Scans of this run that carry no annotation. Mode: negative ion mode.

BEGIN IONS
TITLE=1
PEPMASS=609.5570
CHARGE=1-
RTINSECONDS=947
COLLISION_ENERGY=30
52.9779 31
56.0048 41
61.9737 32
118.1087 36
126.9426 32
219.1846 35
241.9965 32
302.8185 37
302.8372 100
587.3450 39
END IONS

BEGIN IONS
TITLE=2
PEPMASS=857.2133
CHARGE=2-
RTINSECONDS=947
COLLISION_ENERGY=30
168.0423 9
797.6543 100
END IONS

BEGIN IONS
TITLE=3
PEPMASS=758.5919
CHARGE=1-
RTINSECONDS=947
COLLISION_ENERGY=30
84.9145 27
112.9846 95
193.0521 24
209.9847 28
292.0508 32
302.8290 100
378.8808 30
432.4968 32
END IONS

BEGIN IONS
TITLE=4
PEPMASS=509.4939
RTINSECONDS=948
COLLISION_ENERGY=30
113.9711 13
138.0982 12
210.8949 20
210.9093 100
210.9241 31
302.8375 22
383.3001 13
494.9956 13
END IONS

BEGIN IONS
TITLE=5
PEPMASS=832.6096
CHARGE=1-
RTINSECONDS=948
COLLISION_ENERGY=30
62.0791 26
70.0465 24
75.0798 27
126.0800 29
171.9657 27
180.1981 27
215.0755 26
273.0045 28
281.2491 50
302.8276 100
315.8510 31
715.6414 29
808.1613 31
END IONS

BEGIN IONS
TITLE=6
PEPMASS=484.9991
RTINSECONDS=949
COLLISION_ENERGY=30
52.9528 9
200.9665 10
201.0312 9
211.2622 100
218.7605 10
290.3600 11
302.8252 18
368.2674 10
422.3539 12
481.4702 10
END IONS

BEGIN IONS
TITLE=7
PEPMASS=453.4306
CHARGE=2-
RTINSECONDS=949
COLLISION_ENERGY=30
66.5804 14
76.4478 14
77.2525 16
87.0614 14
98.0522 14
107.2595 14
119.7625 15
127.2026 15
151.3332 17
179.8552 16
211.2408 36
211.2561 100
211.2693 15
214.6403 32
214.6497 23
264.3781 19
302.8308 40
374.6346 17
511.0634 18
601.1557 21
776.8717 19
855.7511 18
END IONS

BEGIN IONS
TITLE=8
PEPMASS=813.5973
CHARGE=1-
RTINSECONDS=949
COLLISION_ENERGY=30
56.9878 18
68.9946 43
112.9845 100
204.8733 17
259.7199 16
302.8342 55
761.7330 16
END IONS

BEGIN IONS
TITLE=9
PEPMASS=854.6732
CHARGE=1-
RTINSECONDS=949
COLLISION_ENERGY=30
241.7689 26
302.8372 100
443.0999 34
503.0507 28
601.7490 29
670.1814 32
END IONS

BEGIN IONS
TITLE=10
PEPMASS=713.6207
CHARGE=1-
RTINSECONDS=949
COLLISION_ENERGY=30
50.9109 17
182.8033 15
302.1763 17
302.8250 100
302.8461 32
707.5082 49
END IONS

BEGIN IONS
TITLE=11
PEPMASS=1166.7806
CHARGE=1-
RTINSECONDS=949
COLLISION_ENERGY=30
96.0039 18
97.9361 20
166.0798 18
169.0110 18
183.7972 21
284.8011 21
302.8083 21
302.8341 100
302.8602 20
591.3770 19
688.4604 21
707.6107 29
764.8593 23
854.7805 22
END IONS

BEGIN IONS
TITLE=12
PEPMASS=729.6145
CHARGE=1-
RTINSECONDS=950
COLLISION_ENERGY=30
51.0775 27
62.0471 45
62.0502 28
62.0638 27
112.0527 29
130.0908 27
245.3040 30
302.8237 100
303.6817 30
309.7350 28
440.4668 29
461.5163 33
467.7338 32
468.3986 30
483.6852 29
595.1399 28
600.0220 38
END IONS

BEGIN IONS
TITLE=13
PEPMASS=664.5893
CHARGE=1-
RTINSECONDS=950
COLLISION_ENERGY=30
62.0597 35
119.0014 25
261.7361 28
276.2373 28
302.8270 100
420.3463 30
430.3572 26
440.1461 32
442.0895 27
546.6094 29
END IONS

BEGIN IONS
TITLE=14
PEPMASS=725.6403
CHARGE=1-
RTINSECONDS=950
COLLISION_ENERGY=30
101.8839 54
115.0220 60
129.0679 46
160.0499 48
160.8431 54
222.0556 54
250.3083 47
302.8224 100
302.8416 99
500.2455 53
END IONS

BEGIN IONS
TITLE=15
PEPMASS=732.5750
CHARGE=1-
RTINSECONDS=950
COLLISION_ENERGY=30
55.0827 28
60.0744 33
62.0596 40
100.8684 33
112.9845 100
115.9931 29
119.8869 30
121.8442 32
149.9219 35
190.9643 33
302.8340 95
307.8527 36
314.8624 39
415.0139 34
514.7028 41
563.4918 31
621.8340 36
END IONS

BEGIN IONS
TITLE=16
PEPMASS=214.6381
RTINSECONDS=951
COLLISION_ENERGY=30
62.0828 100
102.3094 80
186.5240 81
201.0476 87
END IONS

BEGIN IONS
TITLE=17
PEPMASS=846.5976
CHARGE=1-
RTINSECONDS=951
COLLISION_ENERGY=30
89.9320 30
95.8880 23
107.0786 26
196.9145 27
211.0651 27
245.2355 28
302.8283 100
327.2332 33
450.4844 29
702.6283 39
702.7078 33
END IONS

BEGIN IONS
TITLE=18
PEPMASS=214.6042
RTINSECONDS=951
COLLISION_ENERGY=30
54.0517 71
62.0792 100
63.0906 83
69.0637 80
71.0216 76
149.9851 85
END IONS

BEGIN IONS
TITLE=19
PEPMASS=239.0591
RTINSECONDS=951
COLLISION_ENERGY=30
81.8946 11
195.1388 33
214.1695 39
214.1836 11
220.2690 12
223.0280 100
END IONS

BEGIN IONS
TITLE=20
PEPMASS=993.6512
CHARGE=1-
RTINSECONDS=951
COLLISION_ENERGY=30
105.0149 22
112.9843 100
112.9884 34
128.0647 20
158.0924 21
163.1390 21
235.2514 22
246.9893 23
280.9529 29
302.8381 83
319.8188 23
702.1914 38
797.6570 28
END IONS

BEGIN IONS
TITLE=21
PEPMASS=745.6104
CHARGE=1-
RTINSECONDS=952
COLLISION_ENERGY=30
62.0805 33
64.9447 22
129.1186 21
141.1374 19
152.9943 19
290.7696 23
294.9957 21
302.8328 100
410.5008 22
437.0419 22
479.1642 19
518.9288 20
649.1311 21
669.1134 25
701.8634 50
725.7940 27
END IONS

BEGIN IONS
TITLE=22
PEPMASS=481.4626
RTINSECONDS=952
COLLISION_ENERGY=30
62.0732 39
137.1174 28
249.1373 31
302.8238 100
377.4421 30
385.0467 27
481.4641 39
END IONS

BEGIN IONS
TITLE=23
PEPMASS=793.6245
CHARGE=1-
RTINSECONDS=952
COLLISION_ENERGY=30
75.0421 24
112.9845 83
128.9983 29
135.0634 25
206.1158 41
214.9803 100
245.0053 27
287.7923 30
417.5083 31
459.2180 27
559.2939 29
656.7844 35
714.6583 28
END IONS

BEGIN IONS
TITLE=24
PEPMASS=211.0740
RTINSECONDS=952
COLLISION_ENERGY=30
101.1170 51
112.9846 94
122.1476 55
140.1237 52
167.1069 100
END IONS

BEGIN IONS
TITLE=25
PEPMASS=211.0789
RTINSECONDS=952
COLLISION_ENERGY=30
97.0990 79
112.9846 100
145.0569 79
179.8661 70
END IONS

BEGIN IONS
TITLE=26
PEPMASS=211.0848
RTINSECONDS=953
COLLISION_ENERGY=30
51.9715 38
77.0713 32
88.0944 30
88.0975 32
89.1270 34
112.9843 100
161.7948 36
179.1534 33
184.9572 37
END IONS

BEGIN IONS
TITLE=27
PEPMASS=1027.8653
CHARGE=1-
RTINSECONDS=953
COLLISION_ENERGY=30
81.0388 24
116.0948 24
125.9525 23
146.8258 25
185.1062 29
199.0380 24
243.9564 24
258.2011 25
302.8251 100
302.8476 29
320.6587 33
327.7901 28
350.8938 26
427.4522 26
489.6719 27
636.3798 29
705.1268 26
END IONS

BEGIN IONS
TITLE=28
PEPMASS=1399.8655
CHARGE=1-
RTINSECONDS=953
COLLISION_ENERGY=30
113.0233 42
190.2153 29
197.0719 30
206.2185 26
256.2527 36
302.8164 38
302.8350 100
365.1120 30
393.4142 29
411.4987 40
544.4586 35
566.9600 31
568.0574 31
578.9147 28
701.1972 41
707.2030 39
741.5576 34
770.5385 34
1093.1288 38
END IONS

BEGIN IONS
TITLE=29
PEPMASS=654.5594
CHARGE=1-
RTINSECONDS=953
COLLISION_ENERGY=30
62.0782 38
230.8553 29
242.9590 31
302.8174 71
302.8385 100
377.4578 34
395.0315 38
399.1089 33
442.4108 41
END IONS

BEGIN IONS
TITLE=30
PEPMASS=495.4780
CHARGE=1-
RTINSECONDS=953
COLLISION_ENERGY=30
56.0279 18
111.8481 21
115.9438 18
141.0863 21
160.0114 22
206.9779 23
210.9772 84
210.9949 100
211.0078 24
211.0349 23
221.8079 19
237.1139 23
260.7928 19
302.8225 46
302.8408 25
307.6707 20
END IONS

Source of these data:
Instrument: Thermo Q Exactive HF-X Orbitrap
Preparation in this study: Cells treated 24 h, MTBE/methanol lipid extraction with SPLASH LIPIDOMIX internal standard; reversed phase C30 LC, Q Exactive HF-X, polarity switching, MS 200-1400 m/z.
Method: data-dependent MS2, negative mode
Run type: pooled QC
This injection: material: Hep3B Cells; chromatography: Reversed phase; Thermo Accucore C30 (150 x 2.1mm,2.6um)
Dataset: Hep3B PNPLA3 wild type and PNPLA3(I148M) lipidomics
